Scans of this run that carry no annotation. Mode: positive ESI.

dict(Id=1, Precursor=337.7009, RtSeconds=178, ms2=[(133.0854,13),(155.0997,9),(156.0743,8),(161.1296,8),(166.0897,12),(177.1120,19),(188.1055,20),(189.0431,8),(199.1227,16),(210.1162,22),(217.0896,8),(221.1369,19),(227.1030,8),(230.1514,8),(232.1271,14),(233.0666,13),(244.0957,9),(249.1351,8),(254.1385,13),(262.1294,8),(265.1642,9),(285.1672,15),(286.0139,8),(316.8540,8),(318.1947,27),(318.6983,16),(329.1837,100),(329.6862,26)])

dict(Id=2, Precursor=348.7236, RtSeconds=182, ms2=[(89.0604,9),(133.0856,48),(144.0783,8),(166.0886,16),(175.0938,8),(177.1112,23),(188.1053,14),(199.1270,20),(210.1158,8),(216.0819,8),(221.1394,17),(227.0640,8),(232.1282,9),(233.0986,9),(243.1500,15),(254.1435,15),(256.0807,7),(287.1849,7),(296.1854,8),(307.1995,8),(317.0982,10),(318.1924,8),(340.1513,7),(340.2105,100),(340.7132,31),(341.2124,15),(347.1772,9),(348.7268,21)])

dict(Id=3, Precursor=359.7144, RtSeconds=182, ms2=[(105.0351,31),(133.0861,17),(155.1024,11),(163.0751,87),(164.0785,17),(166.0912,7),(199.1264,10),(210.1193,17),(218.1003,7),(221.1375,13),(232.1277,11),(239.1601,7),(254.1444,11),(308.2258,9),(321.1199,8),(326.2321,17),(330.1781,8),(340.2086,43),(340.7112,22),(341.2057,11),(343.1548,13),(344.2460,10),(348.7226,16),(349.2259,11),(349.7188,7),(351.1997,100),(351.7012,35),(357.1610,11)])

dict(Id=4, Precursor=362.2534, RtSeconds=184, ms2=[(91.0577,12),(102.0654,26),(105.0333,68),(124.0791,25),(127.0757,13),(129.0693,14),(133.0858,31),(133.1786,12),(135.0806,12),(146.0924,13),(163.0747,100),(164.0765,29),(172.1309,13),(175.0938,12),(177.1141,24),(198.9971,13),(221.1321,12),(243.1018,20),(251.2031,34),(265.1576,21),(270.1212,12),(282.1234,12),(289.1226,13),(308.2208,37),(319.1551,12),(326.2310,40),(344.2524,13),(360.1846,18)])

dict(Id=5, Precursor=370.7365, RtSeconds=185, ms2=[(133.0882,33),(135.1153,11),(144.0786,7),(166.0887,13),(166.1194,7),(177.1122,33),(178.1165,7),(188.0990,23),(199.1254,31),(210.1148,15),(211.1708,10),(221.1386,35),(232.1269,17),(243.1515,36),(265.1602,25),(276.1597,8),(285.1302,8),(309.1901,10),(318.1880,10),(318.6899,7),(340.2085,15),(351.1980,11),(353.2181,14),(362.2223,100),(362.7217,57),(363.2241,18),(368.2180,9),(370.7359,38)])

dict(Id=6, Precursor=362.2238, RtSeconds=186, ms2=[(102.0679,11),(105.0335,60),(106.0343,11),(119.0852,11),(133.0866,67),(149.0245,14),(155.1003,23),(163.0765,82),(175.0955,15),(177.1128,97),(195.1314,10),(199.1235,44),(221.1385,64),(243.1505,32),(265.1655,14),(266.1654,10),(295.1237,17),(308.2177,14),(310.1941,14),(318.1907,10),(318.6935,10),(326.2293,42),(327.2058,12),(327.2364,12),(340.7090,16),(343.1562,30),(353.2130,12),(362.2218,100)])

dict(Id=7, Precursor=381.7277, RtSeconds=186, ms2=[(124.0790,4),(133.0867,24),(144.0777,11),(165.0934,4),(166.0903,9),(173.0805,5),(177.1127,13),(188.0998,10),(199.1258,11),(210.1162,10),(221.1427,4),(232.1294,8),(233.0634,4),(239.1508,4),(254.1394,7),(265.1600,9),(277.0976,6),(287.1755,4),(362.2223,38),(362.7232,20),(363.2316,11),(370.7372,33),(371.2357,25),(371.7388,14),(373.2137,100),(373.7167,25),(374.2158,11),(379.7522,8)])

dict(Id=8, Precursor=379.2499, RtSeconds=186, ms2=[(102.0666,12),(126.9681,6),(133.0844,14),(177.1111,9),(188.1035,9),(195.1212,8),(199.1233,6),(210.1183,14),(221.1416,11),(232.1275,16),(254.1409,7),(276.1524,11),(277.0944,8),(287.1650,8),(298.6798,6),(321.1253,7),(329.6905,6),(362.2228,55),(362.7263,20),(363.2292,6),(370.7349,56),(371.2353,25),(371.7380,8),(373.2103,100),(373.7146,32),(374.2128,10),(377.3165,6),(379.2523,12)])

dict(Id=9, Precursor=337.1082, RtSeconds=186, ms2=[(97.1008,6),(125.0643,5),(135.0529,6),(175.0911,5),(179.0783,5),(205.0131,6),(205.0331,5),(217.1646,7),(226.9891,5),(233.0804,6),(249.0504,5),(257.1317,6),(265.2353,6),(277.1031,6),(281.1557,5),(283.1395,6),(285.0631,7),(293.1562,5),(295.0486,6),(300.0558,6),(305.0948,7),(319.1053,5),(320.1967,6),(322.1314,6),(335.1482,6),(335.1776,8),(335.2153,5),(337.1037,100)])

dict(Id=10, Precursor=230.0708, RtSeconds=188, ms2=[(74.8844,3),(95.0565,4),(98.0692,4),(105.0330,59),(106.0354,6),(107.0341,4),(110.0989,3),(116.9985,3),(149.0599,100),(150.0639,23),(151.0711,4),(154.9880,4),(155.1045,3),(160.9905,7),(180.0082,4),(196.1466,4),(197.0135,3),(209.0670,3),(211.0968,56),(212.1013,15),(213.1126,3),(230.0693,34)])

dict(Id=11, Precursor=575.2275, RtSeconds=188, ms2=[(91.0540,4),(105.0327,5),(120.0832,5),(126.0535,5),(170.1256,4),(179.0013,9),(215.0237,5),(233.0798,7),(243.1307,5),(245.0753,6),(247.0151,4),(251.0501,4),(286.2326,4),(316.1502,5),(337.1220,5),(363.0323,12),(363.1756,4),(365.1346,100),(366.1378,34),(367.1414,5),(382.0550,7),(415.6584,4),(441.7302,6),(470.1371,4),(513.2850,5),(525.3051,5),(573.4998,4),(573.5426,4)])

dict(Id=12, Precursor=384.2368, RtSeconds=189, ms2=[(102.0672,15),(133.0857,36),(155.0982,31),(165.1087,6),(168.1036,7),(177.1123,56),(178.1144,25),(199.1254,39),(200.1205,6),(212.1312,7),(213.0617,6),(221.1376,30),(222.1434,8),(240.1512,6),(243.1514,29),(263.1799,7),(265.1648,11),(283.1747,8),(287.1755,11),(307.1665,6),(309.1895,7),(340.2082,11),(340.7053,6),(362.2196,15),(362.7234,10),(381.2310,6),(382.2861,6),(384.2345,100)])

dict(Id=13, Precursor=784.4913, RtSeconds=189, ms2=[(112.0854,5),(133.0827,7),(137.0962,4),(166.0784,5),(169.0976,4),(177.1128,9),(191.1030,4),(197.0972,4),(207.0995,4),(243.1027,7),(287.1078,5),(309.1880,7),(311.2903,4),(331.2158,4),(341.2560,4),(353.2136,4),(370.1081,5),(494.4251,6),(581.4739,4),(586.1386,4),(618.4328,5),(657.3661,4),(727.2836,4),(730.2571,4),(767.4620,26),(768.4506,14),(782.5058,5),(784.4884,100)])

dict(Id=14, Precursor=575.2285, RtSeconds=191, ms2=[(114.0920,7),(120.0832,5),(132.1139,5),(145.0562,5),(149.0585,8),(160.9919,6),(163.0738,5),(168.9994,5),(185.1233,5),(195.0621,5),(202.1282,5),(215.0234,7),(223.1087,6),(229.1150,5),(233.0777,22),(247.1276,6),(285.0833,5),(292.1359,5),(310.2179,5),(318.9811,5),(327.1579,5),(363.0351,13),(365.1356,100),(365.1872,14),(366.1382,41),(367.2051,9),(381.0472,7),(573.0427,6)])

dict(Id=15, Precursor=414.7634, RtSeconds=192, ms2=[(97.0656,9),(102.0666,11),(105.0693,8),(133.0864,49),(134.0888,13),(155.0625,10),(155.0964,9),(167.0695,16),(167.1409,8),(177.1121,43),(188.1015,10),(199.1243,31),(221.1422,15),(232.1242,11),(233.0760,33),(243.1519,46),(252.1664,24),(254.1463,10),(265.1633,52),(276.1613,10),(362.2198,9),(404.7055,9),(406.2451,100),(406.7480,58),(407.2574,14),(413.2074,14),(413.2565,13),(414.7609,45)])

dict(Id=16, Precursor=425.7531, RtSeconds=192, ms2=[(133.0861,20),(166.0966,6),(177.1133,8),(188.1216,7),(199.1331,6),(210.1156,14),(217.0826,9),(221.1375,8),(243.1541,10),(276.1474,7),(287.1780,6),(331.1759,8),(349.1575,6),(384.2338,7),(406.2469,20),(406.7504,13),(407.2451,9),(414.7617,38),(415.2632,26),(415.7672,15),(417.2394,100),(417.7407,33),(418.2379,9),(418.2849,7),(423.2332,8),(423.2755,16),(423.7748,9),(425.7498,53)])

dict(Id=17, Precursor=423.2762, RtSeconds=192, ms2=[(105.0316,16),(111.0761,8),(133.0838,10),(149.0597,57),(150.0661,8),(166.0876,8),(177.1121,15),(211.0955,66),(212.1007,13),(218.1062,7),(221.1349,7),(247.0800,8),(248.0943,8),(276.1558,8),(317.7075,7),(403.2082,9),(406.2516,35),(406.7453,15),(414.7600,92),(415.2632,41),(415.7653,17),(416.2644,7),(417.2382,100),(417.7411,12),(418.2414,16),(421.1520,13),(421.2322,8),(423.2774,30)])

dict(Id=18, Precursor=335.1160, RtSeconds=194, ms2=[(100.9888,9),(105.0343,17),(123.0821,4),(145.0848,5),(149.0605,11),(160.9880,7),(175.0884,5),(179.0021,6),(190.0818,5),(201.1286,4),(207.0542,10),(208.0045,5),(217.1147,4),(218.0679,5),(230.0706,100),(231.0782,4),(249.0410,8),(255.1047,4),(256.0997,5),(265.2125,5),(267.0514,11),(268.0551,5),(285.0717,5),(288.0888,6),(299.1815,5),(313.0642,5),(314.0570,4),(333.1942,4)])

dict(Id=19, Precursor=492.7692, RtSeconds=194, ms2=[(129.0989,17),(132.1012,100),(133.1028,24),(171.1098,14),(187.1084,16),(223.0759,23),(233.0811,18),(279.1431,22),(280.1349,20),(281.1334,13),(297.1498,18),(298.1562,15),(315.1599,26),(356.2280,13),(402.1336,14),(443.7463,14),(452.9996,49),(458.2217,19),(459.7384,15),(474.6525,13),(477.2108,14),(480.2295,14),(481.8037,15),(484.2914,15),(488.5087,14),(489.7704,14),(491.2519,28),(492.7676,45)])

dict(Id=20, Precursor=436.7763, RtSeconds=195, ms2=[(102.0675,9),(133.0857,36),(144.0831,9),(168.1069,8),(177.1115,29),(188.0980,8),(210.1144,15),(221.1361,42),(229.0750,12),(230.1526,14),(232.1307,12),(243.1475,20),(254.1387,15),(265.1666,22),(276.1538,24),(295.6948,9),(317.7092,9),(353.2178,14),(353.7269,9),(384.7348,10),(406.2631,16),(417.7439,14),(428.2599,100),(428.7610,35),(429.2824,9),(429.7669,14),(435.2337,19),(436.7752,83)])

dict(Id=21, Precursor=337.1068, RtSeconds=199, ms2=[(96.0535,3),(162.0925,3),(173.0842,3),(210.0742,3),(211.0644,2),(215.0629,3),(221.0782,3),(231.0993,3),(235.1245,4),(239.1107,4),(253.0668,3),(273.1455,3),(278.1067,3),(279.1654,3),(289.1324,3),(313.1016,2),(317.2219,3),(319.1548,3),(335.1828,22),(337.1042,100)])

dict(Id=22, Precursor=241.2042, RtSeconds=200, ms2=[(105.0312,10),(118.0999,8),(121.1005,7),(122.0673,8),(123.1165,30),(128.0412,8),(128.0772,8),(147.1207,7),(150.0602,7),(163.1084,13),(165.9938,8),(171.1435,8),(181.1274,9),(198.0388,11),(201.1145,7),(203.0660,8),(211.0551,8),(217.0766,8),(218.8055,9),(219.0379,8),(220.9961,9),(222.0555,11),(223.1337,8),(225.1487,13),(230.0909,10),(239.0883,23),(239.1239,14),(241.2025,100)])

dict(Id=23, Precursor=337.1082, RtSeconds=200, ms2=[(111.0563,3),(145.0249,3),(148.0721,3),(159.0441,3),(166.9840,4),(169.1285,3),(173.1313,4),(176.0421,3),(191.9697,3),(202.1026,3),(237.1288,3),(243.0932,3),(248.0691,3),(261.1387,4),(273.1521,4),(288.1090,4),(291.0831,4),(294.2396,3),(299.1953,3),(300.1314,4),(317.1653,4),(320.1858,3),(335.0768,3),(335.1827,18),(337.1048,100)])

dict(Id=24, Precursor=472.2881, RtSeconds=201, ms2=[(102.0666,23),(133.0862,41),(149.0609,22),(159.1018,29),(171.0968,25),(177.1122,42),(187.1139,22),(193.0871,33),(199.1260,25),(207.1080,21),(217.0738,23),(221.1353,23),(226.9891,22),(234.0862,24),(237.1472,21),(243.1526,37),(245.0565,26),(280.1530,28),(287.1524,22),(311.1008,24),(327.2006,37),(362.1303,33),(381.1866,22),(386.1520,25),(452.2035,30),(459.2548,25),(469.7231,22),(472.2852,100)])

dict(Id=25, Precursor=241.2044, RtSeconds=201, ms2=[(105.0330,8),(109.0976,8),(118.0719,9),(123.0800,10),(123.1204,16),(137.0938,10),(137.1404,8),(138.9696,9),(141.9788,9),(160.9933,8),(163.0739,10),(164.0807,8),(173.0607,10),(173.1287,8),(181.1248,8),(194.0746,9),(200.1261,8),(201.0469,8),(203.0648,8),(205.1754,11),(211.0754,11),(212.1224,10),(217.1529,10),(222.1504,11),(228.1108,10),(237.0676,9),(239.0890,41),(241.2035,100)])

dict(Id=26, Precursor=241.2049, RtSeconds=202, ms2=[(105.0354,3),(107.0868,3),(109.1018,4),(111.0773,3),(123.1169,9),(124.1211,3),(143.0445,3),(143.1040,5),(156.1116,3),(159.1219,3),(163.0764,5),(164.0808,3),(191.0579,4),(193.0622,3),(193.0908,3),(196.0685,3),(198.1341,3),(201.1138,3),(209.1528,10),(210.0772,3),(219.0909,3),(221.2357,3),(223.1306,3),(224.1354,4),(239.0125,5),(239.0872,10),(239.1284,4),(241.2037,100)])

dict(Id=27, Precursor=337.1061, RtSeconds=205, ms2=[(99.0798,3),(132.9859,3),(174.0876,4),(181.0526,3),(200.0867,3),(209.1158,3),(211.1423,3),(225.9299,4),(233.1593,4),(235.1293,3),(243.1802,4),(263.1218,3),(299.7012,5),(303.1946,3),(304.1128,4),(313.2156,3),(318.0619,3),(319.1586,2),(321.1717,2),(335.1804,17),(335.2262,3),(337.1035,100)])

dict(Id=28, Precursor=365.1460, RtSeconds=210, ms2=[(123.0800,39),(123.1175,37),(135.0367,45),(151.0727,37),(155.0081,47),(162.0623,39),(186.1144,53),(191.1085,43),(204.9647,41),(208.0992,45),(213.0617,51),(218.9879,37),(237.0585,43),(243.0940,43),(268.1608,47),(277.1130,39),(280.2296,47),(287.2189,41),(309.0912,41),(321.1009,57),(329.1853,47),(333.6700,41),(341.2413,55),(347.1727,37),(355.7231,43),(363.1819,100)])

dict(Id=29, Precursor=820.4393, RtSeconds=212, ms2=[(141.1035,8),(143.1152,21),(167.1074,8),(229.1174,8),(253.0985,8),(352.1619,11),(413.2436,10),(442.7248,8),(490.2778,8),(501.1856,8),(549.6174,8),(559.2896,9),(584.3609,8),(590.5412,8),(611.7980,8),(614.7413,9),(634.7214,9),(666.3477,11),(683.4286,8),(690.3996,8),(694.3473,11),(709.2885,10),(720.8683,12),(756.4273,8),(773.1589,10),(792.0923,9),(818.2125,9),(820.4357,100)])

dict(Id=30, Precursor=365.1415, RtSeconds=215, ms2=[(110.0674,30),(149.0632,29),(157.1217,32),(165.0805,29),(165.8017,27),(166.0567,51),(167.0405,29),(176.0658,30),(179.1021,34),(182.9408,29),(192.0716,32),(223.0996,38),(249.1057,47),(273.9117,29),(290.0764,30),(294.6967,32),(299.0454,32),(308.1409,32),(319.2223,32),(325.1608,29),(325.2924,27),(327.2256,37),(330.1778,30),(332.0048,27),(349.1982,32),(349.3356,29),(363.1798,41),(363.2118,100)])

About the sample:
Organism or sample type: Homo sapiens
Mass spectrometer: maXis
Material: skin swab
Title: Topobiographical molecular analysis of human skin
